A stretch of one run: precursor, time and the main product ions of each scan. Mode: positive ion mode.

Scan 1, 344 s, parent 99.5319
# Dominant, above 50% of base peak
88.0293
# Major, 15-50%
92.1232

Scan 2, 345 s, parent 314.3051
# Dominant, above 50% of base peak
296.2903
# Major, 15-50%
147.1132	178.1983	189.1268	190.9995	221.2110	227.9288	267.9308	269.1302	275.1507	275.2464	276.2404	279.2867	285.1537	297.3060	304.7816	312.3241	314.3014
# Minor, 4-15%
216.8752	225.2195	253.9217	297.7018

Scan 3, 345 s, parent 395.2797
# Dominant, above 50% of base peak
395.2769
# Major, 15-50%
137.0884	142.9421	197.2006	253.1110	282.2693	307.2797	311.1266	311.1933	317.1934	317.2749	325.1396	350.2720	352.3409	355.1484	357.1494	369.8799	393.1940	393.2256	393.2650
# Minor, 4-15%
393.3557

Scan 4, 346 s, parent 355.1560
# Dominant, above 50% of base peak
355.1510
# Major, 15-50%
142.9391	318.3669	338.3449	353.1592
# Minor, 4-15%
91.0516	147.0770	211.1870	245.2236	261.2086	263.2370	275.2035	282.2760	283.2492	288.9167	303.2904	311.1828	313.1796	331.1911	339.2857	352.9670	353.4131

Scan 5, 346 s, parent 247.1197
# Dominant, above 50% of base peak
135.0512
# Major, 15-50%
90.9814	178.1187	210.9356	221.1460	224.1046	236.0866	239.9158	240.2332
# Minor, 4-15%
204.9161

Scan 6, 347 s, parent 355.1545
# Dominant, above 50% of base peak
355.1528
# Major, 15-50%
142.9397	337.2705	338.3314
# Minor, 4-15%
95.0904	107.0810	133.0987	149.1296	167.1424	193.1994	222.1973	238.1510	245.2190	248.2462	263.2347	263.2636	282.2662	282.2963	295.3218	315.1884	339.3483	353.1480

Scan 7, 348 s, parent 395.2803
# Dominant, above 50% of base peak
355.1508	395.2796
# Major, 15-50%
123.0200	124.1077	142.9364	158.9329	189.1243	240.1257	282.2798	334.2277	349.1864	355.2219	356.1592	357.1507	363.1638	371.1399	389.1587	393.2656
# Minor, 4-15%
114.1376	275.0290	326.1003	373.1619

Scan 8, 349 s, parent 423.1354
# Dominant, above 50% of base peak
355.1519
# Major, 15-50%
113.0734	133.0015	142.9317	151.0204	174.9821	208.9705	253.2570	265.1161	281.0381	309.2076	313.2214	314.2007	319.1841	351.2036	354.1880	355.2068	356.1633	357.1324	368.6727	373.1542	385.1671

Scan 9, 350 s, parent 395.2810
# Dominant, above 50% of base peak
355.1519
# Major, 15-50%
184.1411	296.2992	334.2564	356.1569	357.1490
# Minor, 4-15%
116.0749	142.9387	169.1203	205.1582	226.2714	235.0153	269.1597	290.2239	311.1583	326.0568	335.2426	355.4389	371.1893	378.3275	393.1468	393.2456

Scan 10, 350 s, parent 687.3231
# Dominant, above 50% of base peak
355.1563	356.1549	687.3185
# Major, 15-50%
210.1190	263.0925	290.1494	300.0537	303.3563	311.1197	357.1465	389.0798	409.1998	422.1058	435.1874	517.2446	532.2928	608.8456	623.0712	646.3444	650.6193	651.2687	684.9381

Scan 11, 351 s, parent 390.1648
# Dominant, above 50% of base peak
202.9666	261.1740	269.1922	287.1857	316.8959	349.1747	367.1445	385.1479	386.1637	388.2484
# Major, 15-50%
113.1304	159.9648	203.9719	204.9758	225.1491	239.1217	270.1818	325.1738	368.1475	369.1391	369.1802	387.3633

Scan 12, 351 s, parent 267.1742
# Dominant, above 50% of base peak
98.9833	155.0461	267.1777
# Major, 15-50%
138.0752	151.1033	192.8483	211.1030	212.1138	223.2063	224.1254	246.0885
# Minor, 4-15%
98.9316	228.1480

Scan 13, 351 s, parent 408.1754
# Dominant, above 50% of base peak
367.1500	376.3285
# Major, 15-50%
175.1529	217.1155	223.1320	238.1078	258.1511	269.1726	287.1555	295.2259	297.2160	298.2051	303.2211	317.1969	327.2513	328.7305	338.3388	360.6661	368.1922	369.1496	385.1577	406.1757

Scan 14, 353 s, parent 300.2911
# Dominant, above 50% of base peak
300.2868
# Major, 15-50%
187.2253	190.9281	281.2078	290.2578
# Minor, 4-15%
95.0147	157.1026	190.0470	191.9738	229.1044	258.2534	283.1823	291.0173	293.0634	298.2133	298.3479

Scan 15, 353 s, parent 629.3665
# Dominant, above 50% of base peak
355.1536
# Major, 15-50%
200.1750	214.0144	279.1505	294.2358	309.1722	356.1634	357.1494	359.1607	397.2032	410.2182	424.9095	473.3727	490.1217	508.3451	547.3800	602.7120	605.1412	626.5075	626.5561	627.2981	627.6319

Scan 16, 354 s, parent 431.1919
# Dominant, above 50% of base peak
243.1617	367.1439	385.1547
# Major, 15-50%
177.1142	225.1555	225.1832	254.1278	259.1491	262.9667	269.1846	274.2113	287.1869	305.1920	350.1455	353.1553	367.2568	367.3712	368.1468	369.1410	376.6697	379.6671	394.3268

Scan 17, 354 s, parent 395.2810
# Dominant, above 50% of base peak
355.1526
# Major, 15-50%
105.1265	107.0932	111.0500	114.0610	142.9434	229.1375	269.2314	285.1638	288.1776	295.9611	296.2975	309.1793	328.3052	335.2826	336.0514	339.2528	340.1913	357.1496	363.1634	370.1860	393.2533

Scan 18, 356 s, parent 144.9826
# Dominant, above 50% of base peak
121.9655	144.9826
# Major, 15-50%
121.9834	122.0222	122.9690	123.9636	123.9968	127.1190	128.9599	131.9591	139.8901
# Minor, 4-15%
84.9570	105.9520	133.9605
# Trace, below 4%
75.9568

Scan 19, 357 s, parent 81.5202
# Dominant, above 50% of base peak
79.0169

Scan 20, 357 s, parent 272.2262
# Dominant, above 50% of base peak
217.1916	244.2045	270.2373	270.3191
# Major, 15-50%
158.9577	178.0523	235.2087	254.0801	257.2220

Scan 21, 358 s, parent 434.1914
# Dominant, above 50% of base peak
331.2157	411.1663	412.1758
# Major, 15-50%
194.1071	223.1350	225.1508	241.1416	243.1620	261.1679	288.1933	313.2032	339.1429	368.1950	369.1291	371.1356	377.1967	390.2889	393.1588	394.1557	398.1352	407.1865	429.1807

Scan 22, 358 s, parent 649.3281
# Dominant, above 50% of base peak
297.2398
# Major, 15-50%
143.0813	147.0505	201.1667	248.9390	297.2867	298.2405	309.1512	325.3174	355.1464	360.7114	365.0570	378.1804	399.1955	400.1736	526.6865	535.1461	555.2018	608.3597	637.9028	647.4133	647.7458

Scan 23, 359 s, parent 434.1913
# Dominant, above 50% of base peak
243.1655	331.2194	393.1615	411.1724
# Major, 15-50%
221.0723	241.2024	242.1423	245.0696	269.1827	287.1881	313.2108	335.1991	369.1468	370.0256	403.1635	404.1505	412.1857	413.1634	418.1153	429.1794	429.2460	432.2841

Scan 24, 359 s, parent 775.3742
# Dominant, above 50% of base peak
399.1751	400.1881	775.3672
# Major, 15-50%
106.9493	162.0191	230.9083	244.8797	307.1371	319.2190	378.3703	401.1786	421.3465	437.1732	491.8144	625.6758	629.2578	670.1997	740.4825	745.2908	757.4480	771.3708	772.4926

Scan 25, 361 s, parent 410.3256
# Dominant, above 50% of base peak
410.3257
# Major, 15-50%
76.9044	127.1122	130.0871	132.1001	241.1435	264.2712	278.2440	287.1852	297.2044	299.1654	314.8846	330.1781	341.2525	348.3205	369.1649	370.2740	373.7379	388.0643	392.6578	393.1861	394.4373

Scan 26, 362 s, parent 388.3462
# Dominant, above 50% of base peak
388.3469
# Major, 15-50%
114.0970	115.0870	132.0988	133.1031	135.0514	150.1136	283.2600	294.2423	325.1414	327.0701	344.9470	359.2282	371.6834
# Minor, 4-15%
257.2219	332.2157	349.0668	376.3221

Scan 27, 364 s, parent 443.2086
# Dominant, above 50% of base peak
443.2053
# Minor, 4-15%
126.0472	142.9439	149.0495	155.9606	222.9184	251.1501	269.1500	281.2981	331.2201	363.2469	363.3228	364.3016	365.2474	397.8856	399.1863	400.1811	401.1773	402.1538	404.6784	412.7845	419.2018

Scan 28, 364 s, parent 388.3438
# Dominant, above 50% of base peak
283.2628	388.3435
# Major, 15-50%
92.0202	114.0950	132.1026	133.1125	133.9537	150.1073	197.0360	245.0633	250.9863	284.2772	288.1880	331.1839	339.3630	343.1694	347.1266	367.0627	369.1615	386.2840
# Minor, 4-15%
213.0236	355.9793

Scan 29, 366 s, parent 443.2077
# Dominant, above 50% of base peak
443.2055
# Minor, 4-15%
85.1001	89.0623	130.0123	133.0849	195.0699	195.1286	319.2300	333.1406	345.8529	353.1740	363.3115	364.3118	365.9431	396.2011	400.6712	402.1695
# Trace, below 4%
142.9375	204.0856	247.1599	294.2392	439.0713

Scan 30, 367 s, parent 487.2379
# Dominant, above 50% of base peak
487.2325
# Minor, 4-15%
80.0510	107.9636	142.9330	227.1219	248.9862	263.2313	266.9974	315.3472	331.2271	363.2582	367.2757	371.1549	383.1566	383.2698	405.2425	406.2681	419.1851	442.1934	445.1978	463.2371	481.9183

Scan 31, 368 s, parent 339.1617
# Dominant, above 50% of base peak
142.9381
# Major, 15-50%
123.1236	139.1131	142.9602	143.1172	144.9359	160.9501	186.8338	197.0137	224.8110	295.3185	299.1589	310.6816	320.3577	330.6702
# Minor, 4-15%
254.1185	282.2763	284.1473	310.8044

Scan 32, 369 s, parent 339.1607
# Dominant, above 50% of base peak
339.1582
# Major, 15-50%
142.9394
# Minor, 4-15%
86.8725	111.1130	144.9360	155.1074	160.9527	205.0075	215.1742	244.9700	279.7359	284.0502	294.1850	295.3254	299.1624	308.3164	312.2964	321.2804	325.1994	331.1804	337.1136	337.2122

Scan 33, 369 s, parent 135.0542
# Dominant, above 50% of base peak
135.0513
# Minor, 4-15%
113.7151	115.4096
# Trace, below 4%
86.6891

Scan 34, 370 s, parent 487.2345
# Dominant, above 50% of base peak
487.2344
# Major, 15-50%
218.1662	407.2682	407.3365	443.2616	485.1989
# Minor, 4-15%
89.0568	146.0948	222.9689	240.9956	258.9926	266.9912	284.2648	367.2840	370.1597	383.1501	387.1720	403.1836	409.2726	419.1808	442.1987	463.2083

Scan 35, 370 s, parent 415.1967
# Dominant, above 50% of base peak
369.1562
# Major, 15-50%
127.1640	136.9215	154.9285	172.9372	181.0802	190.9558	192.8906	319.2872	333.1508	349.1046	350.3246	351.1509	353.2342	354.2853	369.2037	370.1643	371.1667	374.9659	387.1747	388.1628	413.2489

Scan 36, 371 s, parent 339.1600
# Dominant, above 50% of base peak
339.1599
# Major, 15-50%
142.9376
# Minor, 4-15%
86.0605	108.8955	150.9958	163.0764	176.8257	178.0948	187.1436	218.7832	227.1368	296.3273	298.1996	299.1565	317.6895	318.1718	322.3646	322.9756	337.1022	337.1387	337.2008	337.2629

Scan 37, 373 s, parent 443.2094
# Dominant, above 50% of base peak
443.2068
# Major, 15-50%
330.2146	333.1527	364.3069
# Minor, 4-15%
133.0828	195.1381	220.1033	222.9867	273.1948	307.2033	318.1685	324.3319	363.1409	363.2421	363.3134	363.4479	364.3214	365.2550	384.3008	419.1862	427.3074	438.2009

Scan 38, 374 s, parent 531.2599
# Dominant, above 50% of base peak
531.2542
# Major, 15-50%
263.1355	411.2984	451.3545	487.2411
# Minor, 4-15%
102.0658	133.0872	193.0556	197.1196	257.2476	277.2331	296.8994	306.0816	320.2292	326.8582	355.9190	366.1562	371.0935	412.3128	447.1891	515.4459	529.3460

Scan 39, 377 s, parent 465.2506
# Dominant, above 50% of base peak
385.2921
# Major, 15-50%
125.0957	135.0633	298.2035	319.2055	347.1750	367.1163	386.2980	386.3586	395.1888
# Minor, 4-15%
239.1307	335.2248	339.1581	355.1170	385.3506	418.2863	419.1817	436.3214	437.1943	442.1820	463.2291	463.3104

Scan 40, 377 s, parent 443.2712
# Dominant, above 50% of base peak
265.1518	306.6982	308.8580	322.1402	363.3098	364.1424	364.3055	369.1829	419.1328
# Major, 15-50%
109.0618	159.1185	177.1171	204.9107	315.0616	315.0863	369.2840	370.1751	373.9154	401.1576	405.2831	406.1924	426.3169

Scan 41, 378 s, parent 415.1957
# Dominant, above 50% of base peak
154.9328	333.1301	369.1609	387.1755
# Major, 15-50%
114.0569	118.0872	127.1147	172.9428	197.2288	228.9030	297.2734	318.1616	333.2903	351.1639	369.0471	370.1639	371.1565	388.1863	400.1981	413.2334	413.2684	413.3651

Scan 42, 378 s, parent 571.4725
# Dominant, above 50% of base peak
286.2365	287.1492	287.2399	495.3995
# Major, 15-50%
135.0471	195.0673	207.0458	211.2079	243.1462	251.0935	265.1647	312.2121	346.1382	349.0155	445.2697	453.3555	455.1613	455.3310	487.2287	526.9155	568.6898	569.3458

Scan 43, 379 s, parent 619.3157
# Dominant, above 50% of base peak
619.3072
# Major, 15-50%
499.3542
# Minor, 4-15%
75.8962	92.8769	177.1116	182.1576	210.1195	295.2193	314.0561	321.2339	340.1695	349.7551	376.1992	402.8281	415.1598	486.4173	493.1959	515.3616	569.1746	574.8494	592.3668	616.6295

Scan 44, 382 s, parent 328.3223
# Dominant, above 50% of base peak
328.3214
# Major, 15-50%
98.0866	104.0687	120.9746	151.0617	203.1092	263.8994	267.1695	287.2902	289.1439	303.1829	304.2157	306.2832	311.2282	321.1551	326.2361	326.4014
# Minor, 4-15%
164.1193	254.2545	292.8487	304.1776	307.9039

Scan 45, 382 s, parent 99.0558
# Dominant, above 50% of base peak
99.0547
# Major, 15-50%
87.0040	88.0254	97.0278

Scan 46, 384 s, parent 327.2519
# Dominant, above 50% of base peak
327.2484
# Major, 15-50%
91.0554	111.0814	114.9740	152.1515	161.0923	210.1824	225.0882	251.1626	268.2566	325.2672
# Minor, 4-15%
109.0990	186.2251	194.8643	199.1353	219.0864	280.1749	289.1610	293.1553	296.3068	323.7087	325.2320

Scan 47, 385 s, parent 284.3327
# Dominant, above 50% of base peak
284.3323
# Minor, 4-15%
191.0163	200.9527	237.0996	259.9601	265.8097

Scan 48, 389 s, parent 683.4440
# Dominant, above 50% of base peak
89.0606	180.1020	188.1001	206.1625	331.1733	337.1211	463.2420	597.3214	605.4205	606.4293	653.4185	680.7502
# Major, 15-50%
147.0459	232.1280	366.1453	367.0897	391.1893	392.3394	519.5095	560.0213	584.7006	681.3627

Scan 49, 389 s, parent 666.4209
# Dominant, above 50% of base peak
663.3357	666.4136
# Major, 15-50%
99.1138	133.0835	184.0724	191.1291	226.9525	333.1917	337.1174	367.1164	385.1750	663.6567	664.3353	664.4387
# Minor, 4-15%
301.0610	363.1905	463.7986	521.9330	555.3574	572.4443	643.0682	663.9336

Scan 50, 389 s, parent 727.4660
# Dominant, above 50% of base peak
727.4594
# Major, 15-50%
458.2173	641.3401
# Minor, 4-15%
132.9819	177.1144	227.1282	274.1459	340.9332	353.1761	355.1658	406.3208	432.9008	435.2130	463.2544	479.2462	503.2959	584.4217	642.3547	649.4398	712.4537	721.1118	725.3050

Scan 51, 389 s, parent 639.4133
# Dominant, above 50% of base peak
639.4094
# Minor, 4-15%
85.1020	151.1892	177.1118	287.1483	288.9214	298.9183	335.1375	337.0955	341.2197	352.9167	373.2812	375.2049	403.8790	450.2864	498.1556	549.2671	553.2957	562.3959	603.4261	625.4772	637.3565

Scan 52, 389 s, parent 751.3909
# Dominant, above 50% of base peak
751.3828
# Major, 15-50%
121.0646	261.2155	353.1633	354.1807	406.3328	443.2744	535.3218	613.7048	683.4149	710.9309
# Minor, 4-15%
239.0883	302.9066	360.2174	631.4668	633.9067	665.3383	670.9161	671.6839	712.4272	749.0861	749.6414

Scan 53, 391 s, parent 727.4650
# Dominant, above 50% of base peak
727.4592
# Major, 15-50%
287.1626	290.1362	490.8579	612.3996	692.3710	708.8852
# Minor, 4-15%
183.1037	189.0396	215.0780	226.9483	333.1922	339.0481	341.1461	353.1594	357.1399	375.1978	385.1787	479.2461	599.9572	622.3770	701.9442

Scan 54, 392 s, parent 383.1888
# Dominant, above 50% of base peak
383.1859
# Major, 15-50%
142.9407	282.2794	297.8152	303.2282	303.3113	324.3139	338.3351	345.2318
# Minor, 4-15%
84.9131	101.0576	130.0826	144.9311	183.1763	298.9833	321.3087	325.3283	326.2940	348.2836	360.2283	377.2027	381.1762

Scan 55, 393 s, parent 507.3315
# Dominant, above 50% of base peak
507.3273
# Minor, 4-15%
104.9064	146.0971	188.1054	230.1171	272.1996	308.9172	312.7357	361.6755	425.2213	478.7408	481.9795	501.3474
# Trace, below 4%
147.1061	193.1192	199.0927	250.1267	277.1670	306.3776	434.8847	440.3642	498.8477

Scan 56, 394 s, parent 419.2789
# Dominant, above 50% of base peak
419.2762
# Major, 15-50%
201.8021	228.0701	353.1748	384.0473	395.1778
# Minor, 4-15%
89.0774	127.1482	155.0652	169.1954	171.1386	254.2040	280.1717	280.9912	289.2186	293.1982	315.2219	354.1690	368.9933	377.1696	382.1943	413.1941

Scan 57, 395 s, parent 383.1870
# Dominant, above 50% of base peak
383.1861
# Minor, 4-15%
129.1024	137.0934	142.9379	156.1297	184.1712	185.0440	187.1549	231.8040	272.2000	282.2816	303.2255	315.1995	324.3251	325.3324	338.3453	341.2051	359.2519	361.2148	362.4443	367.3311	381.3050

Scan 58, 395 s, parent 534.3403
# Dominant, above 50% of base peak
534.3386
# Major, 15-50%
260.1399	353.9862
# Minor, 4-15%
101.0578	107.9658	133.0850	177.1330	179.1212	238.8793	243.1526	272.9848	286.8798	295.0113	385.1985	481.2906	486.9356	495.2436	510.4828	516.3096	524.3655	530.7303	532.1562

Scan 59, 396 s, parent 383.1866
# Dominant, above 50% of base peak
383.1872
# Minor, 4-15%
107.0749	142.9419	163.0361	168.0490	198.2274	213.0006	221.2293	221.7828	245.0730	262.0714	274.1823	305.0045	317.2119	324.3300	338.3376	338.7628	348.7446	359.2240	360.2252	363.2361	381.3439

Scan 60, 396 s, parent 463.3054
# Dominant, above 50% of base peak
463.3029
# Major, 15-50%
377.1956
# Minor, 4-15%
85.1058	142.9437	167.0475	257.1875	261.1514	271.2001	273.2018	297.2188	306.7542	355.0385	379.1643	381.1458	386.2963	391.2216	397.1804	400.1626	415.2253	420.2822	428.2418	457.3155

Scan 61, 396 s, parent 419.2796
# Dominant, above 50% of base peak
419.2776
# Major, 15-50%
293.1329	378.1696
# Minor, 4-15%
85.0976	113.0968	125.0090	132.1027	201.1475	232.1069	239.7593	250.1397	283.2599	289.1514	293.8476	340.2213	365.1567	376.3131	379.8191	386.7968	395.1742	396.2335	415.1361

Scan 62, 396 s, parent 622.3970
# Dominant, above 50% of base peak
622.3927
# Minor, 4-15%
168.1031	199.1357	261.7141	293.1832	309.1974	314.2328	319.2260	346.2828	383.1949	432.3674	525.1689	561.0434	565.7500	578.3700	585.3359	590.6360	604.3354	612.4297	619.5081	619.9106	620.2883

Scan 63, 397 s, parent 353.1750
# Dominant, above 50% of base peak
142.9398	160.9528	165.1162	166.1208	194.1124	331.3002	351.3458
# Major, 15-50%
82.0224	122.0536	185.0955	198.0734	265.1520	267.9640	283.1579	288.9283	290.7262	301.1888	307.2699	310.2089	312.1596	351.2971	351.3792

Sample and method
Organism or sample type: Homo sapiens
Acquired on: maXis
Study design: Skin molecules were sampled by swabbing the hands of volunteers and their mobile phones to test whether traces of a person can be detected on objects. Runs cover several hand samples per volunteer plus one phone sample.
Material: hand skin swab
Clinical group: healthy
Method: C18 reverse phase, ESI positive, maXis
Extract: ethanol-water (1:1)
Dataset: Trace detection of skin molecules on objects Volunteers 1-11 MS/MS Data
Keywords: proteomics
